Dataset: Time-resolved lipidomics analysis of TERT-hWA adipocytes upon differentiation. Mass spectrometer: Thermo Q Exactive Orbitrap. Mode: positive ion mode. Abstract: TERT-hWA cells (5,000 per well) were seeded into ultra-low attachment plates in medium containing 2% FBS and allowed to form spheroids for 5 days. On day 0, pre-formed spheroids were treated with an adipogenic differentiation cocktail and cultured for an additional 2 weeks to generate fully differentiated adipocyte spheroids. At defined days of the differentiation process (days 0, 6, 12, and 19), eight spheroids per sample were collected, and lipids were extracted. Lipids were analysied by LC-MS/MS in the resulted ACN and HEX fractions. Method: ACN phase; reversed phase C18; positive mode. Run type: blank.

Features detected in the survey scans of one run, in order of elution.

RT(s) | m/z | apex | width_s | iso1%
695 | 643.4921 | 4.5e4 | 11 | -
695 | 328.3214 | 4.2e4 | 147 | -
698 | 738.6252 | 9.1e4 | 18 | -
698 | 431.2388 | 3.7e4 | 43 | -
698 | 803.5445 | 3.4e4 | 35 | -
698 | 284.9935 | 3.1e4 | 19 | -
700 | 408.2308 | 1.2e5 | 382 | 27
700 | 448.2915 | 6.3e4 | 280 | -
700 | 505.3644 | 5.7e4 | 297 | -
700 | 283.1156 | 3.8e4 | 48 | -
703 | 908.2385 | 5.6e4 | 11 | -
706 | 257.1000 | 3.4e4 | 26 | -
708 | 332.9995 | 3.8e4 | 99 | -
708 | 319.2847 | 3.6e4 | 112 | -
711 | 384.3476 | 3.9e4 | 72 | -
711 | 259.2055 | 3.8e4 | 19 | -
714 | 949.7949 | 8.4e4 | 16 | 57
714 | 318.2280 | 5.6e4 | 358 | -
714 | 1032.7739 | 3.7e4 | 62 | -
716 | 596.6098 | 9.0e4 | 16 | -
716 | 537.5705 | 4.7e4 | 13 | -
716 | 415.1861 | 4.7e4 | 187 | -
716 | 582.8631 | 4.3e4 | 83 | -
716 | 381.1891 | 4.1e4 | 125 | -
716 | 408.3111 | 3.9e4 | 109 | -
716 | 283.1756 | 3.9e4 | 163 | -
716 | 536.8793 | 3.6e4 | 112 | -
716 | 316.1755 | 3.5e4 | 56 | -
716 | 484.8013 | 3.1e4 | 34 | -
719 | 265.1800 | 4.6e4 | 142 | -
719 | 342.3006 | 4.0e4 | 117 | -
719 | 631.8098 | 3.9e4 | 93 | -
719 | 390.2492 | 3.8e4 | 134 | -
719 | 432.9189 | 3.8e4 | 29 | -
719 | 383.1689 | 3.5e4 | 34 | -
719 | 277.1422 | 3.2e4 | 45 | -
719 | 252.1810 | 3.2e4 | 61 | -
722 | 713.2352 | 1.1e5 | 11 | 64
722 | 532.5308 | 7.9e4 | 21 | -
722 | 685.2656 | 7.5e4 | 11 | -
722 | 312.2528 | 4.3e4 | 88 | -
722 | 302.2329 | 3.3e4 | 64 | -
724 | 359.2542 | 4.7e4 | 238 | -
724 | 375.0669 | 3.8e4 | 96 | -
724 | 544.8933 | 3.0e4 | 40 | -
727 | 1146.3283 | 1.3e5 | 11 | -
727 | 271.2271 | 3.8e4 | 35 | -
727 | 489.8768 | 3.8e4 | 142 | -
727 | 557.8641 | 3.4e4 | 56 | -
727 | 406.2444 | 3.3e4 | 80 | -
730 | 474.4888 | 6.0e4 | 22 | -
732 | 360.2372 | 3.6e4 | 22 | -
735 | 326.2543 | 3.2e4 | 38 | -
735 | 761.8248 | 3.0e4 | 21 | -
738 | 366.2644 | 3.6e4 | 21 | -
738 | 804.1379 | 3.5e4 | 13 | -
741 | 641.5127 | 1.2e5 | 13 | 46
741 | 636.5571 | 1.1e5 | 13 | -
741 | 604.7907 | 5.2e4 | 717 | -
741 | 316.1757 | 3.7e4 | 11 | -
741 | 286.2744 | 3.5e4 | 51 | -
743 | 341.1945 | 2.8e4 | 27 | -
746 | 615.4954 | 9.1e4 | 16 | -
746 | 271.0332 | 7.4e4 | 903 | -
746 | 574.5409 | 4.1e4 | 19 | -
746 | 338.3421 | 3.8e4 | 75 | -
748 | 297.1314 | 4.2e4 | 59 | -
748 | 409.2342 | 2.9e4 | 21 | -
751 | 406.3297 | 4.0e4 | 115 | -
754 | 352.9839 | 3.8e4 | 16 | -
754 | 305.2452 | 3.3e4 | 21 | -
754 | 271.1895 | 3.1e4 | 32 | -
754 | 420.9688 | 3.0e4 | 19 | -
756 | 255.1210 | 4.2e4 | 35 | -
756 | 302.2331 | 3.2e4 | 27 | -
759 | 384.3477 | 3.5e4 | 16 | -
762 | 259.2056 | 3.2e4 | 35 | -
762 | 300.1137 | 3.0e4 | 35 | -
764 | 551.5525 | 4.9e4 | 11 | -
764 | 351.1785 | 3.2e4 | 27 | -
767 | 399.2506 | 4.0e4 | 334 | -
767 | 407.2823 | 3.5e4 | 101 | -
770 | 674.7757 | 4.1e4 | 117 | -
770 | 258.2068 | 4.0e4 | 136 | -
772 | 316.1756 | 3.8e4 | 19 | -
772 | 297.1686 | 3.8e4 | 107 | -
772 | 470.3339 | 3.0e4 | 27 | -
775 | 295.9428 | 3.6e4 | 51 | -
778 | 488.5045 | 7.2e4 | 24 | -
778 | 421.8892 | 4.1e4 | 313 | -
778 | 360.3114 | 4.0e4 | 11 | -
786 | 548.4706 | 7.7e4 | 11 | -
786 | 344.2072 | 3.2e4 | 43 | -
788 | 419.3523 | 1.3e5 | 16 | -
788 | 943.7368 | 9.2e4 | 24 | 67
788 | 590.5522 | 9.1e4 | 16 | -
788 | 492.4418 | 6.6e4 | 16 | -
788 | 420.2603 | 5.2e4 | 510 | -
788 | 672.7782 | 4.9e4 | 565 | -
788 | 366.2642 | 3.6e4 | 27 | -
788 | 672.5262 | 3.5e4 | 59 | -
788 | 601.4720 | 3.5e4 | 51 | -
788 | 302.2329 | 3.3e4 | 19 | -
791 | 845.8004 | 4.6e4 | 136 | -
791 | 373.1396 | 4.6e4 | 190 | -
791 | 344.0351 | 4.0e4 | 24 | -
791 | 285.2428 | 3.6e4 | 43 | -
794 | 786.2538 | 1.2e5 | 11 | 68
794 | 276.1195 | 4.6e4 | 267 | -
794 | 261.1313 | 3.7e4 | 29 | -
794 | 352.9833 | 3.6e4 | 48 | -
796 | 296.2436 | 4.4e4 | 184 | -
796 | 278.1317 | 4.2e4 | 40 | -
796 | 626.2151 | 3.9e4 | 35 | -
796 | 628.1943 | 3.6e4 | 61 | -
796 | 341.0936 | 3.3e4 | 22 | -
799 | 305.2523 | 4.3e4 | 35 | -
799 | 393.2874 | 3.8e4 | 19 | -
799 | 312.2530 | 3.7e4 | 40 | -
802 | 420.9686 | 4.1e4 | 27 | -
802 | 489.8768 | 4.1e4 | 24 | -
802 | 342.3004 | 3.7e4 | 13 | -
802 | 300.2538 | 3.6e4 | 136 | -
804 | 258.2067 | 3.7e4 | 16 | -
804 | 625.8499 | 3.5e4 | 75 | -
804 | 316.2486 | 3.5e4 | 22 | -
807 | 319.2847 | 4.3e4 | 27 | -
807 | 284.1862 | 4.0e4 | 190 | -
807 | 384.3475 | 3.9e4 | 16 | -
810 | 652.6725 | 1.4e5 | 16 | -
810 | 596.6098 | 1.0e5 | 19 | -
810 | 638.6568 | 1.0e5 | 24 | 49
810 | 624.6417 | 5.3e4 | 21 | -
810 | 255.1211 | 4.2e4 | 35 | -
810 | 336.2383 | 3.6e4 | 16 | -
813 | 400.2336 | 4.9e4 | 243 | -
813 | 448.3506 | 4.0e4 | 48 | -
813 | 309.2836 | 3.8e4 | 27 | -
813 | 855.8289 | 3.8e4 | 40 | -
815 | 320.2436 | 4.2e4 | 72 | -
818 | 612.5570 | 1.2e5 | 16 | -
818 | 529.4624 | 8.2e4 | 16 | -
818 | 431.2387 | 4.5e4 | 216 | -
823 | 591.4967 | 1.2e5 | 13 | -
823 | 776.8056 | 4.3e4 | 27 | -
823 | 326.2543 | 3.8e4 | 59 | -
823 | 672.5264 | 3.6e4 | 32 | -
826 | 252.2173 | 5.6e4 | 363 | -
826 | 536.8787 | 4.3e4 | 142 | -
826 | 330.1703 | 3.7e4 | 19 | -
826 | 273.1390 | 3.5e4 | 40 | -
829 | 343.1733 | 4.0e4 | 40 | -
829 | 429.3195 | 3.7e4 | 32 | -
829 | 271.2271 | 3.7e4 | 21 | -
829 | 407.2817 | 3.3e4 | 59 | -
831 | 366.2643 | 4.1e4 | 99 | -
834 | 295.9426 | 4.0e4 | 16 | -
834 | 480.1588 | 3.9e4 | 91 | -
837 | 888.7683 | 3.6e4 | 13 | -
837 | 305.2520 | 3.4e4 | 13 | -
839 | 698.7927 | 3.9e4 | 48 | -
839 | 321.2059 | 3.6e4 | 24 | -
839 | 300.2538 | 3.4e4 | 19 | -
839 | 344.0352 | 3.3e4 | 21 | -
842 | 488.9564 | 4.1e4 | 51 | -
842 | 397.1840 | 3.8e4 | 32 | -
845 | 797.6279 | 7.9e4 | 24 | -
845 | 625.8499 | 4.2e4 | 59 | -
847 | 792.6724 | 6.6e4 | 27 | -
847 | 421.8890 | 3.7e4 | 53 | -
850 | 399.1786 | 6.6e4 | 857 | -
850 | 954.7570 | 5.2e4 | 254 | -
850 | 294.2643 | 3.8e4 | 16 | -
850 | 312.2527 | 3.6e4 | 27 | -
853 | 489.8767 | 4.3e4 | 24 | -
853 | 286.2745 | 3.6e4 | 13 | -
855 | 606.7879 | 4.6e4 | 323 | -
855 | 845.8002 | 3.9e4 | 32 | -
855 | 258.2069 | 3.9e4 | 75 | -
855 | 470.2465 | 3.7e4 | 40 | -
855 | 384.3477 | 3.6e4 | 27 | -
855 | 381.3413 | 3.4e4 | 16 | -
858 | 276.1810 | 4.3e4 | 382 | -
858 | 582.8633 | 4.0e4 | 16 | -
860 | 299.2584 | 4.3e4 | 77 | -
860 | 319.2847 | 4.3e4 | 93 | -
863 | 278.1317 | 4.3e4 | 96 | -
863 | 693.8377 | 3.7e4 | 16 | -
866 | 742.7627 | 3.8e4 | 19 | -
868 | 702.4135 | 5.7e4 | 67 | -
868 | 1032.7743 | 4.6e4 | 187 | -
868 | 448.3508 | 3.8e4 | 46 | -
868 | 296.2437 | 3.7e4 | 27 | -
871 | 285.2428 | 4.0e4 | 53 | -
874 | 355.2812 | 4.6e4 | 131 | -
874 | 326.2543 | 4.3e4 | 45 | -
874 | 672.5259 | 4.1e4 | 35 | -
874 | 328.3213 | 4.0e4 | 61 | -
874 | 283.1756 | 3.8e4 | 93 | -
876 | 513.3719 | 4.7e4 | 125 | -
876 | 341.1947 | 3.8e4 | 21 | -
879 | 495.8346 | 5.0e4 | 272 | -
882 | 752.7917 | 7.5e4 | 1076 | -
882 | 268.1547 | 6.2e4 | 624 | -
884 | 309.2839 | 4.2e4 | 99 | -
884 | 300.2539 | 4.2e4 | 32 | -
884 | 373.1398 | 3.9e4 | 29 | -
884 | 740.7663 | 3.5e4 | 59 | -
884 | 300.1139 | 3.4e4 | 16 | -
887 | 665.4613 | 3.3e4 | 16 | -
890 | 293.2101 | 4.2e4 | 40 | -
890 | 489.8770 | 4.2e4 | 35 | -
890 | 260.1941 | 4.0e4 | 224 | -
890 | 293.1364 | 4.0e4 | 227 | -
890 | 803.5444 | 3.8e4 | 48 | -
890 | 888.7676 | 3.7e4 | 32 | -
893 | 344.0352 | 4.2e4 | 21 | -
893 | 279.1803 | 3.7e4 | 88 | -
895 | 406.3297 | 3.7e4 | 56 | -
898 | 271.2272 | 3.9e4 | 30 | -
901 | 800.3060 | 9.5e4 | 13 | 75
901 | 286.2745 | 3.5e4 | 43 | -
903 | 645.5437 | 8.3e4 | 32 | -
903 | 694.7199 | 6.5e4 | 21 | -
903 | 640.5887 | 6.3e4 | 32 | -
903 | 631.5546 | 5.5e4 | 19 | -
903 | 601.4727 | 3.5e4 | 32 | -
903 | 277.1779 | 3.4e4 | 19 | -
906 | 462.1473 | 6.0e4 | 176 | -
906 | 439.8727 | 4.1e4 | 59 | -
906 | 420.2602 | 3.9e4 | 19 | -
909 | 750.5604 | 4.9e4 | 13 | -
909 | 283.1756 | 4.0e4 | 16 | -
909 | 284.1862 | 3.5e4 | 35 | -
911 | 635.8802 | 4.4e4 | 336 | -
911 | 665.4612 | 4.2e4 | 43 | -
911 | 381.3414 | 4.1e4 | 48 | -
911 | 432.9193 | 3.6e4 | 16 | -
917 | 572.4362 | 4.1e4 | 16 | -
917 | 628.1946 | 3.9e4 | 16 | -
919 | 631.8098 | 3.9e4 | 21 | -
919 | 295.9428 | 3.7e4 | 38 | -
922 | 299.2586 | 4.2e4 | 35 | -
922 | 289.1415 | 3.9e4 | 35 | -
922 | 285.2428 | 3.8e4 | 46 | -
922 | 300.1138 | 3.8e4 | 59 | -
922 | 407.2804 | 3.2e4 | 24 | -
925 | 613.1840 | 4.8e4 | 27 | -
925 | 271.2272 | 3.6e4 | 27 | -
927 | 351.1784 | 4.0e4 | 80 | -
927 | 320.2436 | 3.8e4 | 110 | -
930 | 480.1588 | 4.6e4 | 91 | -
930 | 300.2538 | 3.9e4 | 46 | -
930 | 740.7660 | 3.5e4 | 21 | -
933 | 346.0323 | 4.0e4 | 32 | -
933 | 321.2407 | 3.6e4 | 24 | -
935 | 283.1756 | 4.5e4 | 16 | -
935 | 898.7975 | 4.0e4 | 13 | -
935 | 328.3214 | 3.9e4 | 46 | -
935 | 326.2543 | 3.8e4 | 21 | -
935 | 390.2496 | 3.4e4 | 13 | -
938 | 417.3778 | 4.9e4 | 75 | -
938 | 448.3510 | 3.5e4 | 32 | -
941 | 327.3820 | 4.9e4 | 69 | -
941 | 330.1703 | 4.1e4 | 72 | -
941 | 310.2009 | 3.8e4 | 16 | -
946 | 366.2643 | 4.1e4 | 27 | -
946 | 319.2847 | 3.7e4 | 38 | -
949 | 431.2387 | 4.2e4 | 59 | -
952 | 954.7566 | 5.0e4 | 51 | -
952 | 536.8790 | 4.4e4 | 27 | -
952 | 338.2691 | 4.1e4 | 46 | -
954 | 674.7752 | 4.4e4 | 80 | -
954 | 283.9734 | 3.6e4 | 30 | -
957 | 384.3478 | 3.3e4 | 19 | -
962 | 273.1391 | 4.7e4 | 43 | -
965 | 888.7674 | 4.2e4 | 45 | -
965 | 439.8724 | 4.1e4 | 24 | -
965 | 688.5221 | 4.1e4 | 13 | -
965 | 489.8768 | 4.0e4 | 141 | -
965 | 337.1626 | 3.9e4 | 77 | -
965 | 381.3413 | 3.4e4 | 35 | -
967 | 302.2330 | 3.9e4 | 29 | -
967 | 855.8301 | 3.8e4 | 35 | -
973 | 276.1810 | 4.2e4 | 91 | -
973 | 639.6605 | 4.0e4 | 13 | -
975 | 448.2914 | 4.4e4 | 56 | -
978 | 341.1945 | 4.0e4 | 53 | -
981 | 604.8677 | 3.7e4 | 19 | -
983 | 320.2437 | 4.4e4 | 32 | -
986 | 330.1703 | 4.8e4 | 98 | -
986 | 562.5213 | 3.8e4 | 13 | -
989 | 750.5601 | 4.3e4 | 51 | -
991 | 350.2178 | 4.8e4 | 366 | -
991 | 672.5266 | 4.1e4 | 35 | -
991 | 265.1051 | 4.0e4 | 37 | -
991 | 693.8378 | 3.9e4 | 35 | -
991 | 300.1139 | 3.9e4 | 29 | -
994 | 647.5596 | 1.3e5 | 16 | -
994 | 954.7572 | 5.0e4 | 64 | -
994 | 344.1860 | 4.9e4 | 19 | -
994 | 761.8246 | 3.9e4 | 32 | -
994 | 631.8098 | 3.9e4 | 32 | -
994 | 341.2668 | 3.6e4 | 24 | -
997 | 279.1803 | 3.7e4 | 24 | -
997 | 330.2643 | 3.7e4 | 40 | -
999 | 494.8308 | 4.2e4 | 19 | -
1002 | 563.8223 | 4.3e4 | 264 | -
1002 | 582.8634 | 3.3e4 | 27 | -
1005 | 326.2544 | 4.3e4 | 85 | -
1005 | 352.2338 | 4.2e4 | 152 | -
1005 | 688.2006 | 4.1e4 | 45 | -
1005 | 315.1502 | 3.7e4 | 21 | -
1007 | 427.2463 | 5.1e4 | 224 | -
1007 | 276.1197 | 4.0e4 | 19 | -
1007 | 336.2385 | 3.8e4 | 32 | -
1010 | 628.1940 | 4.7e4 | 40 | -
1013 | 397.1841 | 4.7e4 | 144 | -
1013 | 276.1810 | 4.4e4 | 19 | -
1015 | 327.3820 | 4.2e4 | 29 | -
1018 | 921.3144 | 1.1e5 | 13 | 74
1018 | 920.3125 | 1.1e5 | 13 | -
1018 | 338.3421 | 4.0e4 | 21 | -
1021 | 732.6183 | 1.3e5 | 13 | -
1021 | 753.5476 | 4.8e4 | 13 | -
1021 | 348.2023 | 4.0e4 | 21 | -
1021 | 309.2839 | 3.9e4 | 43 | -
1023 | 289.1415 | 4.4e4 | 106 | -
1023 | 351.1785 | 4.0e4 | 27 | -
1026 | 286.1655 | 4.2e4 | 29 | -
1029 | 346.0323 | 3.9e4 | 19 | -
1029 | 378.3583 | 3.8e4 | 27 | -
1031 | 721.5789 | 7.6e4 | 13 | -
1031 | 699.5969 | 5.8e4 | 11 | -
1031 | 665.4617 | 4.5e4 | 90 | -
1031 | 283.1757 | 4.1e4 | 82 | -
1034 | 320.2435 | 4.4e4 | 19 | -
1034 | 888.7671 | 4.1e4 | 93 | -
1037 | 567.5743 | 3.8e4 | 43 | -
1039 | 322.2229 | 5.3e4 | 427 | -
1039 | 319.2847 | 4.4e4 | 72 | -
1039 | 378.3221 | 4.4e4 | 29 | -
1039 | 272.9415 | 4.2e4 | 72 | -
1039 | 556.9443 | 3.8e4 | 24 | -
1042 | 536.8785 | 4.3e4 | 16 | -
1045 | 439.8726 | 4.9e4 | 45 | -
1045 | 367.2105 | 3.7e4 | 16 | -
1047 | 375.2145 | 5.2e4 | 283 | -
1047 | 625.8503 | 4.4e4 | 53 | -
1047 | 300.2537 | 3.8e4 | 45 | -
1047 | 379.2532 | 3.5e4 | 19 | -
1050 | 315.1499 | 3.8e4 | 24 | -
1052 | 750.5600 | 4.5e4 | 64 | -
1052 | 322.2956 | 3.8e4 | 27 | -
1055 | 318.2281 | 4.4e4 | 43 | -
1055 | 357.2040 | 4.4e4 | 56 | -
1055 | 368.4255 | 4.2e4 | 29 | -
1055 | 563.8226 | 3.9e4 | 21 | -
1055 | 628.1940 | 3.9e4 | 40 | -
1055 | 321.2057 | 3.8e4 | 29 | -
1058 | 803.5447 | 5.4e4 | 64 | -
1058 | 278.1318 | 5.1e4 | 120 | -
1058 | 321.2407 | 4.1e4 | 19 | -
1058 | 601.4726 | 4.1e4 | 27 | -
1060 | 326.2544 | 4.8e4 | 72 | -
1060 | 307.3042 | 3.4e4 | 19 | -
1063 | 448.3510 | 4.0e4 | 117 | -
1066 | 606.7881 | 5.2e4 | 115 | -
1066 | 495.8346 | 4.7e4 | 115 | -
1066 | 426.2189 | 4.2e4 | 19 | -
1066 | 295.1898 | 4.0e4 | 27 | -
1068 | 258.1705 | 5.8e4 | 317 | -
1068 | 399.2004 | 4.6e4 | 53 | -
1068 | 693.8375 | 4.5e4 | 45 | -
1071 | 582.8634 | 4.0e4 | 37 | -
1071 | 252.0507 | 4.0e4 | 27 | -
1074 | 341.1945 | 4.5e4 | 72 | -
1076 | 462.1474 | 6.2e4 | 170 | -
1076 | 286.2017 | 5.6e4 | 373 | -
1076 | 318.1189 | 3.9e4 | 83 | -
1079 | 291.1570 | 3.5e4 | 51 | -
1082 | 346.0323 | 4.3e4 | 72 | -
1082 | 368.2922 | 3.9e4 | 21 | -
1085 | 300.1810 | 5.2e4 | 523 | -
1085 | 352.2339 | 5.0e4 | 138 | -
1085 | 562.5210 | 4.6e4 | 19 | -
1085 | 304.2124 | 4.3e4 | 80 | -
1087 | 276.1810 | 4.6e4 | 75 | -
1087 | 393.2881 | 4.6e4 | 59 | -
1087 | 613.1843 | 4.2e4 | 75 | -
1087 | 572.4362 | 3.7e4 | 21 | -
1090 | 563.3707 | 4.2e4 | 16 | -
1093 | 585.4777 | 4.7e4 | 35 | -
1093 | 385.2930 | 3.9e4 | 21 | -
1095 | 834.2417 | 4.6e4 | 37 | -
1095 | 439.8725 | 4.4e4 | 13 | -
1095 | 295.1900 | 3.9e4 | 21 | -
1098 | 320.2436 | 4.3e4 | 72 | -
1101 | 1042.8035 | 4.4e4 | 32 | -
1103 | 341.0938 | 4.6e4 | 24 | -
